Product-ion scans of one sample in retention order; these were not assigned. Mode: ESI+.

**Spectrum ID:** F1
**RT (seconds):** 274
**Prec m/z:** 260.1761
106.040 : 10%; 146.060 : 15%
147.068 : 30%; 157.103 : 10%
158.055 : 10%; 159.075 : 11%
161.053 : 7%; 175.064 : 100%
176.066 : 18%; 177.159 : 9%
186.057 : 8%; 188.073 : 31%
189.073 : 7%; 190.086 : 8%
194.248 : 8%; 197.083 : 6%
202.080 : 18%; 214.087 : 8%
222.953 : 7%; 258.151 : 35%

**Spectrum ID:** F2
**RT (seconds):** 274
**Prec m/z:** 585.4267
288.197 : 48%; 289.199 : 14%
296.206 : 15%; 298.219 : 100%
299.221 : 17%; 314.208 : 6%

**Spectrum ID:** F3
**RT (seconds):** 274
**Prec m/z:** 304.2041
118.072 : 12%; 130.066 : 10%
144.045 : 8%; 147.067 : 23%
156.050 : 9%; 158.063 : 12%
159.070 : 12%; 160.073 : 10%
162.051 : 6%; 165.063 : 10%
175.062 : 100%; 176.057 : 8%
183.147 : 14%; 185.072 : 6%
188.070 : 25%; 191.054 : 23%
197.074 : 11%; 202.080 : 20%
214.093 : 12%; 215.123 : 9%
216.069 : 8%; 223.105 : 14%
244.133 : 7%; 269.980 : 10%
301.272 : 11%; 302.209 : 41%

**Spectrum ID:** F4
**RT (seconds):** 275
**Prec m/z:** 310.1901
67.058 : 7%; 88.951 : 6%
127.060 : 7%; 145.056 : 7%
146.064 : 8%; 154.061 : 8%
157.087 : 5%; 158.056 : 8%
159.071 : 45%; 162.055 : 22%
172.078 : 13%; 173.085 : 24%
174.059 : 22%; 175.060 : 18%
183.071 : 11%; 184.077 : 100%
185.084 : 26%; 186.092 : 11%
188.072 : 17%; 196.076 : 25%
197.074 : 9%; 198.092 : 12%
199.083 : 6%; 202.091 : 14%
210.096 : 9%; 212.100 : 6%
217.072 : 8%; 224.110 : 6%
238.119 : 9%; 240.126 : 9%
245.120 : 6%; 270.200 : 9%
282.212 : 8%; 295.196 : 9%
296.220 : 8%; 308.159 : 7%

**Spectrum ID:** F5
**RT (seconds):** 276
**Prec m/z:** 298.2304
158.061 : 9%; 159.070 : 87%
160.073 : 17%; 172.077 : 100%
173.083 : 24%; 184.075 : 11%
186.096 : 8%; 198.093 : 8%
199.098 : 4%; 210.092 : 7%
296.200 : 27%

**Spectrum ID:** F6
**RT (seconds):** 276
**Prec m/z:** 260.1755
146.062 : 26%; 147.059 : 18%
158.079 : 8%; 159.074 : 12%
160.073 : 6%; 161.050 : 10%
174.060 : 9%; 174.901 : 6%
175.063 : 100%; 176.068 : 22%
186.052 : 34%; 187.058 : 9%
188.078 : 25%; 189.072 : 16%
209.090 : 7%; 258.156 : 8%

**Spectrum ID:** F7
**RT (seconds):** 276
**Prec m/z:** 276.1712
93.073 : 8%; 146.058 : 6%
147.067 : 38%; 151.074 : 9%
156.050 : 6%; 161.074 : 5%
163.071 : 10%; 173.081 : 6%
175.063 : 81%; 176.068 : 11%
177.074 : 10%; 188.069 : 26%
190.077 : 7%; 192.068 : 6%
200.110 : 13%; 202.080 : 20%
230.119 : 8%; 250.155 : 6%
273.200 : 11%; 274.181 : 100%

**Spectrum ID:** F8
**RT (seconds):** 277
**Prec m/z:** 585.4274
174.042 : 4%; 176.074 : 7%
270.189 : 4%; 272.192 : 17%
273.194 : 4%; 286.182 : 5%
287.185 : 5%; 288.197 : 69%
289.202 : 11%; 296.205 : 14%
297.211 : 6%; 298.217 : 100%
299.118 : 6%; 299.220 : 28%
300.205 : 31%; 312.189 : 9%
314.208 : 14%; 315.214 : 10%
379.173 : 8%

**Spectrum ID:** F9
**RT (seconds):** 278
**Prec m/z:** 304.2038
132.044 : 8%; 133.078 : 7%
147.074 : 5%; 159.072 : 21%
161.050 : 4%; 170.995 : 5%
172.088 : 4%; 173.085 : 10%
175.062 : 100%; 176.069 : 9%
177.074 : 6%; 178.059 : 4%
186.087 : 6%; 187.058 : 5%
188.069 : 10%; 189.080 : 13%
191.063 : 6%; 200.110 : 6%
202.075 : 7%; 214.092 : 6%
215.217 : 5%; 229.114 : 5%
230.122 : 4%; 263.133 : 8%
285.186 : 6%; 286.177 : 7%
301.199 : 7%; 302.203 : 50%

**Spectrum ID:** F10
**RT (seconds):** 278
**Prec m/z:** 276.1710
146.064 : 17%; 147.075 : 7%
148.066 : 10%; 157.055 : 6%
162.055 : 6%; 174.063 : 10%
175.064 : 100%; 175.174 : 6%
176.068 : 10%; 177.065 : 6%
178.051 : 7%; 184.114 : 7%
187.067 : 9%; 188.076 : 23%
189.079 : 16%; 195.075 : 6%
200.107 : 17%; 202.080 : 11%
203.087 : 8%; 217.110 : 6%
223.791 : 8%; 256.149 : 8%
273.205 : 6%; 274.180 : 82%

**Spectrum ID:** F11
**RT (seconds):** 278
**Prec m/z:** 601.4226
159.067 : 4%; 286.179 : 10%
288.194 : 12%; 289.200 : 5%
296.199 : 5%; 312.198 : 10%
314.214 : 100%; 315.215 : 16%
316.234 : 4%

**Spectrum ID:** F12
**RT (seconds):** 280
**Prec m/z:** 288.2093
146.062 : 16%; 147.069 : 16%
159.069 : 9%; 162.057 : 4%
172.078 : 5%; 174.057 : 5%
175.065 : 100%; 176.070 : 17%
186.057 : 50%; 187.060 : 8%
188.072 : 44%; 189.079 : 6%
200.078 : 5%; 202.087 : 6%
286.185 : 52%

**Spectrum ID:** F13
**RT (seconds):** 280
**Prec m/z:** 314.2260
130.066 : 6%; 146.058 : 12%
158.061 : 24%; 159.070 : 100%
160.075 : 29%; 162.055 : 22%
163.065 : 5%; 172.077 : 58%
173.083 : 11%; 174.060 : 13%
175.064 : 28%; 176.071 : 15%
183.070 : 10%; 184.076 : 40%
185.083 : 16%; 186.090 : 19%
188.072 : 14%; 189.075 : 6%
196.077 : 12%; 197.083 : 5%
198.091 : 20%; 199.100 : 6%
200.108 : 10%; 202.086 : 8%
210.092 : 7%; 211.101 : 4%
212.109 : 7%; 216.105 : 13%
224.107 : 12%; 230.117 : 6%
296.204 : 19%; 297.202 : 7%
312.199 : 8%

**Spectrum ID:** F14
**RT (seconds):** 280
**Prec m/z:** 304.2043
79.060 : 6%; 82.052 : 6%
144.053 : 6%; 146.064 : 13%
159.070 : 32%; 160.041 : 6%
160.969 : 5%; 162.059 : 12%
171.078 : 4%; 172.080 : 12%
173.085 : 6%; 174.067 : 5%
175.065 : 100%; 176.071 : 13%
177.065 : 8%; 178.059 : 8%
184.071 : 5%; 186.094 : 7%
187.088 : 8%; 188.069 : 14%
189.086 : 5%; 190.077 : 8%
191.054 : 5%; 193.050 : 8%
198.095 : 6%; 200.076 : 18%
202.087 : 21%; 203.087 : 7%
214.094 : 5%; 229.109 : 5%
244.133 : 4%; 256.180 : 7%
258.162 : 8%; 284.196 : 8%
301.234 : 5%; 302.210 : 76%

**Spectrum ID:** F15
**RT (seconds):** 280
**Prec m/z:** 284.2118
146.061 : 15%; 147.072 : 5%
159.071 : 6%; 172.079 : 7%
175.063 : 26%; 176.070 : 4%
184.076 : 9%; 186.057 : 100%
188.070 : 21%; 200.073 : 5%
201.076 : 8%; 202.084 : 7%
216.107 : 4%

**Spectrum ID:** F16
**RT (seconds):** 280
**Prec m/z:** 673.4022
142.086 : 8%; 162.079 : 10%
187.058 : 8%; 197.047 : 10%
211.129 : 17%; 212.139 : 14%
213.137 : 9%; 217.091 : 10%
226.105 : 20%; 229.124 : 10%
279.158 : 14%; 288.207 : 8%
315.104 : 100%; 316.107 : 10%
317.142 : 8%; 333.110 : 13%
357.186 : 23%; 359.177 : 9%
381.266 : 55%; 382.269 : 35%
426.276 : 8%; 434.196 : 8%
495.665 : 10%; 503.252 : 44%
527.315 : 16%; 528.329 : 9%
529.184 : 6%; 529.332 : 5%

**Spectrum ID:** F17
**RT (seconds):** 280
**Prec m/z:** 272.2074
119.068 : 14%; 134.095 : 13%
137.063 : 15%; 140.140 : 18%
146.065 : 18%; 147.098 : 8%
148.043 : 17%; 159.071 : 75%
160.073 : 13%; 168.090 : 10%
171.070 : 10%; 172.073 : 22%
173.076 : 17%; 175.064 : 59%
184.076 : 39%; 185.081 : 10%
186.064 : 32%; 187.054 : 19%
188.070 : 13%; 189.068 : 13%
198.095 : 16%; 200.074 : 10%
202.090 : 12%; 212.050 : 12%
226.124 : 14%; 240.106 : 16%
270.190 : 100%; 270.315 : 11%

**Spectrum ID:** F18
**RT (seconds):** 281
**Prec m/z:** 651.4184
129.059 : 11%; 135.118 : 15%
136.125 : 4%; 153.129 : 100%
154.131 : 8%; 171.062 : 11%
171.139 : 71%; 172.150 : 6%
189.143 : 4%; 190.152 : 4%
239.092 : 13%; 257.106 : 10%
275.104 : 5%; 293.123 : 10%
323.255 : 4%; 359.268 : 4%
391.674 : 5%

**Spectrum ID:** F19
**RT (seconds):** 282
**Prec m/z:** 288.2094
146.061 : 11%; 147.070 : 15%
159.069 : 5%; 172.076 : 4%
174.057 : 6%; 175.065 : 100%
176.067 : 18%; 186.057 : 54%
187.060 : 8%; 188.072 : 39%
189.078 : 12%; 200.079 : 4%
202.087 : 5%; 286.184 : 53%

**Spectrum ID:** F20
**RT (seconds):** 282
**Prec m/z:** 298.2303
130.065 : 4%; 158.062 : 8%
159.070 : 85%; 160.074 : 18%
172.078 : 100%; 173.082 : 21%
174.084 : 5%; 183.070 : 6%
184.078 : 12%; 185.085 : 5%
186.092 : 8%; 198.092 : 13%
199.098 : 5%; 210.093 : 9%
212.108 : 5%; 296.204 : 35%

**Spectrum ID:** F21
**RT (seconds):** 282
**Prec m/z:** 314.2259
116.051 : 5%; 132.053 : 5%
144.049 : 5%; 146.062 : 8%
158.061 : 30%; 159.069 : 100%
160.075 : 29%; 162.057 : 25%
163.059 : 4%; 172.077 : 59%
173.081 : 10%; 174.060 : 14%
175.064 : 36%; 176.074 : 24%
183.070 : 15%; 184.077 : 86%
185.082 : 29%; 186.095 : 11%
188.073 : 28%; 189.080 : 8%
196.078 : 20%; 197.085 : 10%
198.094 : 24%; 199.099 : 10%
200.099 : 9%; 202.088 : 10%
210.092 : 11%; 212.107 : 17%
216.103 : 6%; 224.108 : 12%
226.126 : 6%; 238.119 : 4%
296.199 : 19%; 312.199 : 23%

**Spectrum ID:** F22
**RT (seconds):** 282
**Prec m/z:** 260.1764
133.056 : 6%; 146.066 : 6%
147.072 : 7%; 148.073 : 6%
158.055 : 5%; 159.070 : 7%
162.058 : 6%; 172.071 : 12%
175.063 : 100%; 176.071 : 18%
183.069 : 5%; 186.055 : 30%
187.058 : 6%; 188.072 : 23%
202.089 : 9%; 258.142 : 10%

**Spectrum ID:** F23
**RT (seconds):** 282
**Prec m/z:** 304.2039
130.081 : 10%; 132.058 : 8%
146.064 : 8%; 147.067 : 17%
158.063 : 11%; 159.070 : 59%
160.074 : 6%; 161.074 : 12%
162.056 : 18%; 172.077 : 37%
173.084 : 8%; 174.059 : 8%
174.960 : 10%; 175.066 : 100%
185.075 : 16%; 186.109 : 6%
188.073 : 18%; 189.082 : 13%
190.033 : 8%; 199.096 : 7%
201.076 : 8%; 202.083 : 30%
214.129 : 5%; 220.059 : 8%
227.102 : 6%; 228.110 : 7%
230.119 : 8%; 244.136 : 17%
248.203 : 6%; 301.228 : 16%
302.215 : 99%

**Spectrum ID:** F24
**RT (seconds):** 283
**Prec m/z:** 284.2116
146.061 : 16%; 159.068 : 6%
172.077 : 5%; 174.056 : 8%
175.066 : 29%; 176.069 : 6%
184.078 : 14%; 186.057 : 100%
187.061 : 5%; 188.072 : 20%
198.094 : 5%; 200.071 : 6%
201.083 : 5%; 202.086 : 7%

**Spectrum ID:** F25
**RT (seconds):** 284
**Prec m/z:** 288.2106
146.062 : 11%; 147.070 : 15%
175.066 : 100%; 176.069 : 15%
186.057 : 22%; 188.073 : 32%
189.078 : 9%; 202.088 : 4%
286.184 : 23%

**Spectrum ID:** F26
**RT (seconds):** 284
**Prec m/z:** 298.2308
158.062 : 6%; 159.069 : 87%
160.074 : 19%; 172.078 : 100%
173.083 : 27%; 184.078 : 8%
186.091 : 8%; 198.092 : 6%
296.202 : 10%

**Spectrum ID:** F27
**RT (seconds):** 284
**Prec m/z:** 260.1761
93.055 : 16%; 146.060 : 7%
147.069 : 26%; 158.063 : 12%
160.081 : 15%; 161.082 : 12%
175.066 : 100%; 176.077 : 15%
186.064 : 15%; 188.071 : 54%
200.107 : 14%; 202.101 : 11%
258.152 : 11%

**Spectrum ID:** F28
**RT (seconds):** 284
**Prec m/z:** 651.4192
85.029 : 10%; 97.069 : 8%
111.122 : 6%; 115.076 : 5%
129.094 : 6%; 135.118 : 29%
147.063 : 6%; 153.057 : 7%
153.129 : 97%; 154.132 : 19%
171.140 : 100%; 184.071 : 5%
189.151 : 13%; 221.081 : 4%
239.094 : 7%; 257.112 : 5%
293.121 : 8%; 327.186 : 4%

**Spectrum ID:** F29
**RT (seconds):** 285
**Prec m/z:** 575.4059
286.182 : 15%; 287.186 : 4%
288.197 : 100%; 289.200 : 13%

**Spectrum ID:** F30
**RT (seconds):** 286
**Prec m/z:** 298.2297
105.031 : 9%; 130.066 : 9%
131.079 : 6%; 135.123 : 4%
144.076 : 9%; 146.059 : 20%
147.064 : 6%; 158.065 : 8%
159.071 : 89%; 160.074 : 12%
171.087 : 5%; 172.077 : 100%
173.082 : 27%; 174.057 : 16%
175.065 : 33%; 183.074 : 19%
184.075 : 44%; 185.087 : 17%
186.088 : 11%; 187.102 : 7%
188.074 : 12%; 189.081 : 4%
197.085 : 19%; 198.097 : 34%
199.094 : 9%; 200.103 : 9%
202.092 : 10%; 210.094 : 31%
211.100 : 11%; 212.109 : 10%
214.126 : 6%; 225.113 : 9%
226.118 : 7%; 228.151 : 8%
278.732 : 7%; 296.203 : 78%

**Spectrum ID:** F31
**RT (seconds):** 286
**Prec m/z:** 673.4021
129.051 : 13%; 153.063 : 11%
153.126 : 10%; 169.050 : 12%
171.137 : 11%; 189.007 : 13%
197.056 : 16%; 202.099 : 9%
203.015 : 17%; 211.136 : 23%
213.081 : 15%; 247.080 : 11%
288.208 : 16%; 314.220 : 20%
315.104 : 100%; 316.109 : 40%
320.157 : 14%; 323.072 : 11%
333.118 : 17%; 334.210 : 12%
335.132 : 10%; 335.213 : 11%
337.200 : 9%; 357.184 : 37%
373.166 : 15%; 381.265 : 93%
382.271 : 18%; 399.191 : 16%
410.179 : 12%; 436.057 : 12%
485.233 : 17%; 499.304 : 13%
503.256 : 44%; 504.238 : 13%
527.313 : 57%; 543.288 : 12%

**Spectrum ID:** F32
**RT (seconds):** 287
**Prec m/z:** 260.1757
106.066 : 22%; 130.065 : 25%
146.057 : 47%; 147.067 : 40%
148.089 : 16%; 159.067 : 14%
162.052 : 48%; 170.104 : 22%
175.064 : 100%; 176.083 : 25%
186.071 : 20%; 188.079 : 18%
190.086 : 41%; 198.096 : 14%
258.152 : 31%

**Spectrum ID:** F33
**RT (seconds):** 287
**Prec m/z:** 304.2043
136.036 : 5%; 144.045 : 10%
145.057 : 4%; 146.061 : 21%
147.064 : 15%; 159.072 : 30%
160.073 : 4%; 161.075 : 5%
162.057 : 13%; 163.063 : 5%
168.140 : 9%; 174.052 : 10%
175.065 : 100%; 176.070 : 17%
178.034 : 5%; 186.094 : 12%
187.093 : 5%; 188.076 : 20%
189.077 : 10%; 190.084 : 5%
200.089 : 5%; 201.094 : 4%
202.086 : 18%; 214.111 : 5%
216.059 : 4%; 221.025 : 5%
228.127 : 5%; 230.042 : 4%
242.123 : 6%; 245.131 : 6%
252.145 : 7%; 284.192 : 4%
286.186 : 5%; 298.117 : 5%
300.189 : 5%; 302.213 : 81%

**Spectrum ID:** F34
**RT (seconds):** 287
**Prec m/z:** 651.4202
97.067 : 5%; 107.088 : 6%
111.053 : 5%; 129.058 : 6%
135.120 : 21%; 136.124 : 4%
147.067 : 7%; 153.054 : 7%
153.130 : 81%; 154.132 : 10%
157.047 : 4%; 171.140 : 100%
172.145 : 10%; 189.151 : 14%
239.095 : 9%; 240.100 : 5%
257.105 : 6%; 275.118 : 9%
293.131 : 12%

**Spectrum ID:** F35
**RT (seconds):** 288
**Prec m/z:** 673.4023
97.069 : 7%; 129.056 : 14%
169.050 : 8%; 171.070 : 5%
171.143 : 12%; 185.015 : 7%
211.130 : 24%; 212.143 : 5%
219.011 : 4%; 225.023 : 8%
228.093 : 5%; 238.933 : 4%
252.111 : 6%; 263.123 : 6%
289.063 : 5%; 289.208 : 4%
315.107 : 54%; 316.111 : 9%
329.138 : 5%; 333.114 : 10%
357.197 : 9%; 358.216 : 4%
373.129 : 4%; 379.013 : 4%
381.259 : 100%; 381.773 : 4%
382.269 : 16%; 383.276 : 6%
409.199 : 7%; 415.255 : 4%
447.188 : 5%; 503.248 : 41%
504.237 : 9%; 527.316 : 33%
528.322 : 12%; 646.625 : 7%

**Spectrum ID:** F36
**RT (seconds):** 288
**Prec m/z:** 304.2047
130.066 : 4%; 132.049 : 4%
145.049 : 6%; 146.064 : 16%
147.076 : 5%; 148.074 : 6%
159.070 : 35%; 160.073 : 7%
162.041 : 5%; 162.124 : 6%
163.055 : 5%; 171.012 : 4%
172.078 : 10%; 173.081 : 5%
174.051 : 4%; 175.066 : 100%
176.068 : 21%; 184.084 : 4%
186.093 : 28%; 187.093 : 5%
188.075 : 24%; 189.075 : 13%
200.074 : 11%; 202.087 : 20%
203.094 : 5%; 215.096 : 10%
216.104 : 14%; 230.119 : 5%
270.190 : 8%; 272.163 : 6%
284.175 : 4%; 285.210 : 8%
286.182 : 6%; 289.096 : 5%
301.236 : 11%; 302.213 : 97%

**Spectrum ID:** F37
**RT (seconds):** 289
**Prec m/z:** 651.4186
85.031 : 6%; 95.089 : 4%
129.055 : 7%; 135.121 : 31%
147.073 : 7%; 153.130 : 100%
154.134 : 8%; 171.072 : 4%
171.140 : 84%; 172.142 : 6%
189.149 : 9%; 201.078 : 5%
213.081 : 5%; 239.096 : 14%
257.103 : 6%; 275.114 : 11%
293.128 : 5%; 341.262 : 5%

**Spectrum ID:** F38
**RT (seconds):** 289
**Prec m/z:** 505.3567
93.067 : 5%; 97.063 : 7%
107.079 : 7%; 109.107 : 6%
111.111 : 5%; 135.113 : 20%
153.130 : 100%; 154.132 : 15%
171.137 : 24%; 173.144 : 5%
174.093 : 5%; 202.099 : 6%
247.191 : 5%; 269.216 : 5%
288.208 : 7%; 433.201 : 5%
441.237 : 5%

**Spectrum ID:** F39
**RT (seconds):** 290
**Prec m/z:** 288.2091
146.061 : 8%; 147.067 : 8%
174.055 : 5%; 175.064 : 58%
176.068 : 10%; 186.056 : 95%
187.058 : 12%; 188.072 : 25%
189.079 : 7%; 200.075 : 8%
201.079 : 5%; 202.086 : 9%
286.182 : 100%

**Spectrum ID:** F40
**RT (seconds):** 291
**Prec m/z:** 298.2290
84.964 : 6%; 130.059 : 7%
146.061 : 12%; 158.063 : 4%
159.070 : 100%; 160.070 : 17%
168.085 : 20%; 172.077 : 71%
173.082 : 12%; 174.050 : 14%
175.069 : 6%; 176.066 : 6%
183.070 : 10%; 184.075 : 65%
185.086 : 61%; 186.090 : 16%
189.077 : 5%; 194.106 : 5%
198.093 : 11%; 199.092 : 5%
200.110 : 5%; 210.093 : 23%
211.103 : 10%; 213.109 : 5%
214.129 : 5%; 240.136 : 6%
244.044 : 6%; 256.210 : 5%
296.194 : 25%

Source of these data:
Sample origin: Pseudomonas aeruginosa
Acquired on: microTOF LC
Study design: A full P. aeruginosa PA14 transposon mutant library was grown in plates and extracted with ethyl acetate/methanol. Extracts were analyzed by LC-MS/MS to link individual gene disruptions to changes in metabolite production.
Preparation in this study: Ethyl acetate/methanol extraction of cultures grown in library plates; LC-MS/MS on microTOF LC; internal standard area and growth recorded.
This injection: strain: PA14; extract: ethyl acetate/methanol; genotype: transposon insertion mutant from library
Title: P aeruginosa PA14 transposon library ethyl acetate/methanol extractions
